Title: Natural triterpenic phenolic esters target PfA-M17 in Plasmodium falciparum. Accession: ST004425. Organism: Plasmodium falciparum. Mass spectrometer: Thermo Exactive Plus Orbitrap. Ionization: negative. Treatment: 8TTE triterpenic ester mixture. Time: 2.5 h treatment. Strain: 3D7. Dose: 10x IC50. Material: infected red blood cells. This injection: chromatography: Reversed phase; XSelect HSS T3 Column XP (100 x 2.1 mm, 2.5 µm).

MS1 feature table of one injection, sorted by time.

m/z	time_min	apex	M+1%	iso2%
140.976	6.62	3.2e6	-	-
195.021	6.63	6.8e5	-	-
98.973	6.64	3.7e6	-	-
96.943	6.64	1.8e6	-	-
122.966	6.65	8.6e5	-	-
96.996	6.66	7.9e5	-	-
140.976	6.67	3.2e6	-	-
156.990	6.68	2.7e6	-	-
292.915	6.68	1.8e6	-	-
176.932	6.68	1.2e6	-	-
294.926	6.71	3.9e6	-	-
156.990	6.72	3.4e6	-	-
116.928	6.77	1.5e6	-	-
156.990	6.78	3.3e6	-	-
139.980	6.78	8.5e5	-	-
158.925	6.79	8.9e5	-	-
132.946	6.79	6.5e5	-	-
294.926	6.80	4.0e6	-	-
345.069	6.80	7.1e5	-	-
98.973	6.84	4.2e6	-	-
122.966	6.85	9.6e5	-	-
196.950	6.86	5.2e6	-	-
116.928	6.86	1.7e6	-	-
392.903	6.86	1.4e6	-	-
586.852	6.87	4.5e6	-	-
140.976	6.87	3.5e6	-	-
156.990	6.87	3.2e6	4	2
98.973	6.88	4.0e6	-	-
178.939	6.88	1.1e6	-	-
140.976	6.89	3.1e6	-	-
684.829	6.89	1.4e6	-	-
176.056	6.89	6.1e5	-	-
119.034	6.90	1.1e6	-	-
96.971	6.92	3.6e6	-	-
140.976	6.92	3.4e6	-	-
158.925	6.93	9.2e5	-	-
294.926	6.95	4.2e6	-	-
96.976	6.95	1.6e6	-	-
96.996	6.97	1.8e6	-	-
196.950	6.98	5.1e6	-	-
96.982	7.00	5.3e5	-	-
96.943	7.01	1.7e6	-	-
206.085	7.01	9.1e5	8	-
96.963	7.01	8.8e5	-	-
96.956	7.01	5.8e5	-	-
481.090	7.01	5.5e5	23	-
294.926	7.02	3.5e6	-	-
96.976	7.02	1.7e6	-	-
96.996	7.02	1.6e6	-	-
194.965	7.02	8.9e5	-	-
96.960	7.02	8.8e5	-	-
116.928	7.03	1.5e6	-	-
96.976	7.03	1.0e6	-	-
139.980	7.03	8.5e5	-	-
98.973	7.04	3.4e6	-	-
158.925	7.04	8.5e5	-	-
195.020	7.04	7.6e5	-	-
140.976	7.05	3.5e6	-	-
292.931	7.05	1.2e6	-	-
220.942	7.05	1.0e6	-	-
156.990	7.06	2.2e6	-	-
141.016	7.07	7.3e5	-	-
194.926	7.07	5.4e5	-	-
178.939	7.08	8.9e5	-	-
96.979	7.08	6.9e5	-	-
96.833	7.08	5.7e5	-	-
96.996	7.09	6.4e5	-	-
140.976	7.11	3.6e6	-	-
194.942	7.11	2.2e6	-	-
429.057	7.11	8.4e5	15	-
96.979	7.11	5.5e5	-	-
245.042	7.13	1.2e6	-	-
116.928	7.14	1.5e6	-	-
96.976	7.14	1.3e6	-	-
96.943	7.14	1.1e6	-	-
96.962	7.14	1.0e6	-	-
261.025	7.14	5.5e5	-	-
194.925	7.14	5.2e5	-	-
96.976	7.15	1.1e6	-	-
194.965	7.16	5.7e5	-	-
423.091	7.18	1.6e6	13	-
325.114	7.19	1.3e6	18	-
116.928	7.20	1.5e6	-	-
552.951	7.20	1.5e6	9	7
650.928	7.20	6.3e5	8	9
176.931	7.20	5.2e5	-	-
141.016	7.21	1.2e6	-	-
178.972	7.25	1.4e6	-	-
119.034	7.25	1.1e6	-	-
194.942	7.26	2.2e6	-	-
98.973	7.26	1.9e6	-	-
176.932	7.26	6.1e5	-	-
141.016	7.27	1.3e6	-	-
139.980	7.28	9.2e5	-	-
176.939	7.28	6.7e5	-	-
194.952	7.28	6.3e5	-	-
119.034	7.29	1.1e6	-	-
292.916	7.29	1.0e6	-	-
194.965	7.29	5.3e5	-	-
140.976	7.30	3.9e6	-	-
194.950	7.30	2.1e6	-	-
178.972	7.30	1.8e6	-	-
216.927	7.30	1.6e6	-	-
496.861	7.32	5.3e5	-	-
139.980	7.33	9.5e5	-	-
178.972	7.34	2.1e6	-	-
220.942	7.34	1.3e6	-	-
140.976	7.35	4.1e6	-	-
122.966	7.35	1.2e6	-	-
98.973	7.36	1.1e6	-	-
156.990	7.38	1.2e6	-	-
216.928	7.39	2.1e6	-	-
314.904	7.39	1.5e6	-	-
174.946	7.39	8.9e5	-	-
103.040	7.40	6.7e5	-	-
156.990	7.42	7.6e5	-	-
286.165	7.43	5.3e5	15	-
178.972	7.45	2.7e6	3	2
119.034	7.45	1.2e6	-	-
103.040	7.45	1.2e6	-	-
304.229	7.45	7.9e5	16	-
116.928	7.47	1.4e6	-	-
193.035	7.47	8.9e5	7	-
177.040	7.47	7.6e5	-	-
236.077	7.47	5.6e5	8	-
260.025	7.48	1.1e6	-	-
89.024	7.48	9.6e5	-	-
158.118	7.48	8.5e5	-	-
261.028	7.48	7.5e5	-	-
110.975	7.48	7.2e5	-	-
161.046	7.48	6.4e5	7	-
130.944	7.48	5.9e5	-	-
202.144	7.48	5.9e5	-	-
141.016	7.49	3.4e6	-	-
140.976	7.49	2.5e6	-	-
372.080	7.49	7.1e5	10	-
177.040	7.50	7.2e5	-	-
274.104	7.51	2.3e6	11	1
204.123	7.52	8.9e5	10	-
153.103	7.53	9.1e5	11	-
121.031	7.53	5.2e5	-	-
387.009	7.54	4.3e6	8	3
141.016	7.54	4.1e6	-	-
349.053	7.54	1.1e6	12	-
484.985	7.54	7.4e5	8	4
402.091	7.56	2.1e6	12	2
285.254	7.59	5.8e5	18	-
141.016	7.60	4.1e6	5	1
132.946	7.60	1.2e6	-	-
288.217	7.60	7.3e5	16	27
326.988	7.61	2.3e6	6	2
289.212	7.61	1.4e6	14	-
150.055	7.61	8.5e5	-	-
217.002	7.62	1.3e6	-	-
264.173	7.63	7.9e5	16	-
134.943	7.64	1.1e6	-	-
134.894	7.65	8.7e5	-	-
153.868	7.65	7.0e5	-	-
154.928	7.69	1.8e6	-	-
216.092	7.69	6.6e5	9	75
92.928	7.69	6.6e5	-	-
156.925	7.69	6.5e5	-	-
214.113	7.70	3.5e6	10	67
265.168	7.70	3.4e6	13	34
134.943	7.70	1.8e6	-	-
272.088	7.70	1.7e6	10	-
229.082	7.70	6.2e5	9	-
195.810	7.72	5.5e6	2	1
87.045	7.72	4.9e6	-	-
316.215	7.72	6.4e5	17	34
201.801	7.73	6.7e5	-	-
87.045	7.74	5.3e6	-	-
250.157	7.74	9.6e5	12	34
319.042	7.74	8.2e5	10	3
286.134	7.74	6.0e5	12	68
206.982	7.75	1.6e6	4	35
270.139	7.75	8.1e5	13	67
119.035	7.75	7.6e5	-	-
174.956	7.75	7.5e5	-	-
268.982	7.76	2.2e6	4	2
343.019	7.77	2.4e6	7	3
206.982	7.78	1.8e6	4	30
172.009	7.78	1.7e6	-	-
177.040	7.78	1.0e6	-	-
228.964	7.78	6.8e5	-	-
326.064	7.79	7.3e5	11	35
92.928	7.82	5.7e5	-	-
229.011	7.83	4.3e6	5	2
177.040	7.83	1.3e6	6	1
125.001	7.84	6.8e5	-	-
289.032	7.86	1.1e6	7	3
132.946	7.88	1.3e6	-	-
195.810	7.88	1.0e6	-	-
322.043	7.88	8.5e5	9	-
125.001	7.91	3.9e6	3	36
259.021	7.91	2.9e6	7	2
90.027	7.93	2.6e6	-	-
260.088	7.94	6.0e5	9	-
92.928	7.94	6.0e5	-	-
87.045	7.99	4.1e6	-	-
119.035	7.99	7.7e5	-	-
260.153	8.00	3.7e6	14	1
132.946	8.00	1.2e6	-	-
233.077	8.03	2.0e6	9	1
203.067	8.04	1.1e6	8	-
157.025	8.07	4.8e6	5	1
87.045	8.07	4.6e6	-	-
119.034	8.07	7.4e5	-	-
113.035	8.07	5.3e5	6	-
226.144	8.08	1.1e6	13	-
110.985	8.10	5.3e5	-	-
144.030	8.11	1.1e6	-	-
87.045	8.12	5.0e6	-	-
126.019	8.13	3.1e6	-	-
246.977	8.13	2.8e6	5	32
211.000	8.13	2.8e6	5	1
370.009	8.13	2.1e6	11	33
141.016	8.13	6.5e5	-	-
134.894	8.14	8.8e5	-	-
197.807	8.15	3.4e6	2	47
195.810	8.15	2.6e6	2	-
155.001	8.16	2.4e6	-	-
146.961	8.16	1.2e6	-	-
122.975	8.16	6.9e5	-	-
164.011	8.17	5.3e6	6	35
110.985	8.17	5.3e6	1	1
334.032	8.17	2.2e6	12	2
180.006	8.17	1.9e6	6	34
119.035	8.17	1.0e6	-	-
204.091	8.17	9.8e5	-	-
171.006	8.18	1.0e6	-	-
240.027	8.18	9.1e5	5	-
110.985	8.19	5.3e6	1	-
103.040	8.21	1.3e6	-	-
92.928	8.22	1.0e6	-	-
141.016	8.23	5.5e6	-	-
134.894	8.24	1.4e6	-	-
287.051	8.24	1.1e6	11	-
259.021	8.26	6.5e5	7	-
229.011	8.28	8.1e5	6	-
103.040	8.29	2.0e6	-	-
184.001	8.29	1.2e6	3	-
265.168	8.29	5.6e5	-	-
92.928	8.34	1.3e6	-	-
267.065	8.35	1.6e6	9	4
321.230	8.35	5.8e5	-	-
216.092	8.36	2.5e6	10	-
116.972	8.36	1.4e6	-	-
154.928	8.36	9.4e5	-	-
94.925	8.36	9.2e5	-	-
249.054	8.39	2.2e6	10	5
218.089	8.40	1.7e6	-	-
284.154	8.40	7.3e5	15	-
103.040	8.42	2.2e6	-	-
239.058	8.46	1.4e6	13	34
203.082	8.47	5.5e6	12	-
168.990	8.49	4.3e6	3	1
116.972	8.49	1.4e6	-	-
215.032	8.49	5.3e5	7	-
89.024	8.50	4.5e6	-	-
283.069	8.52	2.0e6	10	33
116.972	8.54	1.5e6	3	-
116.893	8.54	1.5e6	-	-
218.089	8.54	1.4e6	-	-
92.928	8.54	1.3e6	-	-
223.019	8.54	1.0e6	-	-
94.925	8.54	8.4e5	-	-
114.895	8.55	1.6e6	-	-
116.893	8.57	2.3e6	-	-
118.890	8.57	6.4e5	-	-
118.969	8.57	5.6e5	-	-
217.082	8.61	2.6e6	-	-
219.086	8.61	7.8e5	-	-
253.059	8.63	1.2e6	10	33
306.066	8.63	1.1e6	14	-
306.067	8.64	1.4e6	10	-
342.052	8.66	6.3e5	13	35
613.158	8.67	5.1e6	21	7
307.074	8.67	1.1e6	-	-
404.052	8.70	9.9e5	-	-
328.057	8.74	3.2e6	10	1
89.024	8.75	4.2e6	-	-
103.040	8.75	4.1e6	-	-
100.040	8.75	8.9e5	5	-
364.034	8.75	6.4e5	9	33
322.170	8.75	5.2e5	17	66
116.972	8.79	1.6e6	-	-
160.061	8.80	2.7e6	7	-
211.073	8.81	2.4e6	9	33
134.894	8.81	6.1e5	-	-
216.092	8.82	1.4e6	9	67
202.094	8.82	7.2e5	-	-
103.040	8.83	4.3e6	-	-
168.990	8.83	2.8e6	3	1
116.972	8.83	1.9e6	-	-
273.037	8.83	9.8e5	8	-
94.925	8.86	6.7e5	-	-
197.039	8.86	6.3e5	8	-
92.928	8.87	1.0e6	-	-
146.982	8.87	5.2e5	-	-
116.972	8.88	2.0e6	3	-
195.042	8.89	1.8e6	-	-
118.969	8.91	7.3e5	-	-
115.040	8.91	6.3e5	-	-
103.040	8.92	4.7e6	-	-
194.095	8.94	2.4e6	9	35
154.928	8.94	1.1e6	-	-
127.001	8.99	1.4e6	-	-
160.998	8.99	1.1e6	5	-
267.065	8.99	6.1e5	8	-
171.027	9.00	9.8e5	6	-
103.040	9.02	4.7e6	-	-
219.086	9.03	1.7e6	-	-
169.048	9.03	9.3e5	7	-
116.928	9.03	7.2e5	-	-
103.040	9.05	5.0e6	5	1
89.024	9.05	3.0e6	-	-
223.019	9.05	2.7e6	-	-
116.972	9.05	1.8e6	-	-
87.008	9.05	1.5e6	4	-
156.990	9.05	1.2e6	-	-
214.181	9.05	6.2e5	11	-
181.009	9.05	5.9e5	5	12
217.002	9.06	1.9e6	8	-
158.118	9.06	1.6e6	9	-
178.972	9.06	1.4e6	-	-
201.025	9.06	8.6e5	14	14
155.001	9.06	7.3e5	-	-
159.066	9.06	7.2e5	-	-
235.118	9.06	6.4e5	11	-
99.006	9.06	5.7e5	-	-
185.042	9.07	1.9e6	-	-
116.972	9.08	1.7e6	-	-
130.050	9.08	1.1e6	-	-
169.011	9.08	5.4e5	5	-
97.965	9.09	6.3e5	-	-
87.008	9.10	1.5e6	-	-
143.991	9.10	1.0e6	-	-
103.040	9.12	3.4e6	-	-
97.965	9.13	1.7e6	-	-
188.017	9.13	1.1e6	4	-
119.947	9.13	1.1e6	-	-
130.050	9.14	3.4e6	5	-
143.991	9.14	2.8e6	-	-
159.965	9.14	6.3e5	-	-
99.962	9.14	6.2e5	-	-
130.050	9.16	2.9e6	6	-
97.965	9.16	1.7e6	-	-
161.913	9.17	6.0e5	-	-
141.016	9.19	4.9e6	-	-
254.135	9.21	6.5e5	9	-
119.034	9.21	6.2e5	-	-
161.913	9.21	6.2e5	-	-
89.024	9.22	6.7e5	-	-
159.965	9.23	8.4e5	-	-
87.008	9.24	8.0e5	-	-
155.009	9.25	1.9e6	-	-
103.040	9.27	2.3e6	-	-
143.991	9.29	2.9e6	-	-
188.017	9.29	1.2e6	4	-
171.986	9.29	1.0e6	-	-
119.947	9.29	9.3e5	-	-
181.947	9.29	5.3e5	-	-
96.969	9.31	3.6e6	-	-
146.965	9.32	1.4e6	-	-
111.020	9.32	8.0e5	4	-
159.066	9.35	7.3e5	8	-
223.019	9.36	3.3e6	-	-
89.024	9.36	2.3e6	4	-
219.087	9.36	1.7e6	10	-
115.040	9.36	1.2e6	6	-
195.042	9.36	9.7e5	8	48
119.035	9.36	8.9e5	-	-
155.001	9.36	8.8e5	-	-
116.928	9.36	8.2e5	-	-
96.969	9.37	4.4e6	-	-
156.990	9.37	1.4e6	-	-
211.074	9.37	1.2e6	10	34
116.972	9.37	1.2e6	-	-
171.027	9.37	8.3e5	-	-
160.998	9.37	7.8e5	-	-
154.928	9.37	7.1e5	-	-
196.092	9.38	6.1e5	9	-
194.095	9.39	1.8e6	-	-
178.972	9.40	1.7e6	2	-
96.969	9.41	4.5e6	-	-
181.009	9.42	9.0e5	5	7
121.031	9.42	7.0e5	-	-
100.040	9.43	1.2e6	-	-
185.042	9.44	2.9e6	-	-
127.001	9.44	1.4e6	-	-
218.139	9.45	4.4e6	-	-
158.118	9.45	3.4e6	8	-
169.048	9.45	1.3e6	-	-
99.006	9.45	8.3e5	-	-
110.975	9.47	1.1e6	-	-
155.032	9.47	6.5e5	-	-
219.142	9.48	5.3e5	7	-
144.967	9.50	7.4e5	4	-
217.002	9.52	3.0e6	-	-
